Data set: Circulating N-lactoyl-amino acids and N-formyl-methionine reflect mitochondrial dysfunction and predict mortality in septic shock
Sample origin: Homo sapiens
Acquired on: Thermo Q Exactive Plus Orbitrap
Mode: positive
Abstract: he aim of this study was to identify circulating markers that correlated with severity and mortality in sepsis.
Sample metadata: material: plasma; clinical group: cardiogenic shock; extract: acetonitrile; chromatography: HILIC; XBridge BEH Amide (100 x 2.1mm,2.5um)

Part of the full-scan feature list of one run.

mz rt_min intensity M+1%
223.045 14.26 4.1e4 -
223.064 14.26 4.0e4 -
155.107 14.26 4.0e4 -
197.988 14.26 3.9e4 -
120.056 14.28 2.2e5 9
122.071 14.28 1.6e5 -
339.264 14.28 1.6e5 17
327.008 14.28 1.3e5 -
316.188 14.28 1.3e5 19
329.005 14.28 1.2e5 -
136.062 14.28 9.7e4 -
200.165 14.28 7.4e4 -
109.101 14.28 6.2e4 -
108.056 14.28 6.1e4 -
149.082 14.28 5.8e4 -
220.133 14.28 5.6e4 -
173.082 14.28 5.3e4 -
135.067 14.28 4.6e4 -
332.162 14.28 4.6e4 -
163.075 14.28 4.0e4 -
338.163 14.28 4.0e4 -
227.175 14.28 3.8e4 -
127.075 14.28 3.7e4 -
331.002 14.28 3.6e4 -
114.091 14.30 4.6e5 -
228.196 14.30 2.3e5 17
128.107 14.30 9.4e4 -
214.180 14.30 9.3e4 -
137.071 14.30 7.5e4 -
399.251 14.30 6.9e4 -
143.118 14.30 6.6e4 -
294.206 14.30 5.4e4 -
199.169 14.30 5.0e4 -
95.086 14.30 4.4e4 -
98.984 14.30 3.8e4 -
279.159 14.32 1.6e5 16
134.071 14.32 1.1e5 -
415.211 14.32 1.0e5 25
174.078 14.32 7.8e4 -
432.238 14.32 6.9e4 -
258.243 14.32 5.8e4 -
263.038 14.32 5.7e4 -
473.265 14.32 5.2e4 -
158.154 14.32 4.8e4 -
149.023 14.35 4.0e5 9
91.054 14.35 1.9e5 -
205.086 14.35 1.2e5 -
262.238 14.35 9.9e4 -
288.253 14.35 8.0e4 -
290.269 14.37 6.7e5 15
313.143 14.37 3.8e5 22
288.004 14.37 4.3e4 -
358.201 14.37 4.2e4 -
179.118 14.37 4.1e4 -
256.263 14.39 8.7e4 -
282.279 14.39 7.2e4 -
188.176 14.39 6.9e4 -
318.300 14.39 5.4e4 -
228.232 14.39 5.3e4 -
218.936 14.39 3.5e4 -
125.107 14.46 1.1e5 -
230.248 14.46 4.1e4 -
281.048 14.48 1.7e5 -
142.123 14.48 1.2e5 -
258.279 14.48 1.0e5 19
144.927 14.48 9.8e4 -
111.092 14.48 6.3e4 -
156.138 14.48 4.0e4 -
172.170 14.48 3.9e4 -
242.973 14.48 3.8e4 -
122.096 14.50 6.9e5 8
278.903 14.50 5.1e4 -
274.274 14.54 5.9e4 -
246.243 14.57 1.8e5 -
353.027 14.57 5.2e4 -
302.939 14.57 3.6e4 -
318.060 14.59 3.4e4 -
396.916 14.61 8.4e4 25
337.049 14.61 5.9e4 -
361.020 14.61 4.6e4 -
218.211 14.61 4.1e4 -
139.123 14.63 7.0e4 -
339.038 14.68 1.2e5 -
297.022 14.68 4.3e4 -
118.086 14.70 6.9e5 -
317.056 14.70 3.2e5 -
304.300 14.70 1.9e5 25
348.326 14.70 1.1e5 30
315.067 14.70 1.1e5 -
346.310 14.70 9.3e4 23
219.174 14.70 4.8e4 -
304.899 14.70 4.7e4 -
332.331 14.72 4.3e4 -
242.284 14.72 4.0e4 -
230.248 14.74 3.0e5 17
270.279 14.74 4.3e4 -
375.098 14.76 4.8e4 -
224.095 14.78 9.2e4 -
272.295 14.78 4.1e4 -
202.217 14.81 1.1e5 -
310.132 14.81 5.0e4 -
302.983 14.81 3.9e4 -
174.185 14.81 3.8e4 -
391.960 14.83 7.1e4 22
346.131 14.83 4.5e4 -
226.107 14.87 3.7e4 -
289.071 14.89 9.6e4 -
386.124 14.92 9.6e4 19
275.094 14.92 5.9e4 -
408.180 14.92 5.4e4 18
75.055 14.94 5.1e5 -
359.124 14.94 2.3e5 15
191.154 14.94 1.4e5 13
266.106 14.94 6.5e4 -
382.877 14.94 4.0e4 -
337.142 14.96 1.9e5 -
288.087 14.96 8.0e4 -
165.139 14.96 7.3e4 -
146.980 14.96 7.3e4 -
155.070 14.96 6.6e4 -
172.097 14.96 6.5e4 -
330.098 14.96 6.1e4 -
278.106 14.96 4.0e4 -
400.887 14.98 6.0e4 -
334.137 14.98 5.1e4 -
194.102 14.98 3.8e4 -
74.096 15.00 3.7e5 -
364.142 15.00 6.5e4 19
290.105 15.00 3.7e4 -
177.139 15.03 2.0e5 13
144.982 15.03 1.7e5 -
360.985 15.03 6.1e4 18
89.079 15.03 5.9e4 -
185.165 15.03 4.2e4 -
312.155 15.03 4.1e4 -
120.081 15.05 2.4e5 8
137.107 15.05 2.4e5 8
322.910 15.09 7.4e4 -
265.116 15.11 5.2e4 -
338.884 15.11 3.6e4 -
136.112 15.14 4.3e4 -
518.900 15.18 4.4e4 -
701.630 15.18 3.9e4 27
700.627 15.25 7.4e4 -
83.060 15.27 3.1e5 -
199.181 15.27 4.9e4 -
513.945 15.27 4.0e4 -
104.107 15.33 8.8e4 -
230.140 15.33 5.8e4 -
760.583 15.33 4.5e4 49
782.569 15.40 7.4e4 52
107.967 15.42 6.3e4 -
759.573 15.42 6.2e4 -
80.948 15.42 6.0e4 -
786.600 15.42 4.2e4 -
806.569 15.42 3.9e4 52
810.600 15.42 3.6e4 46
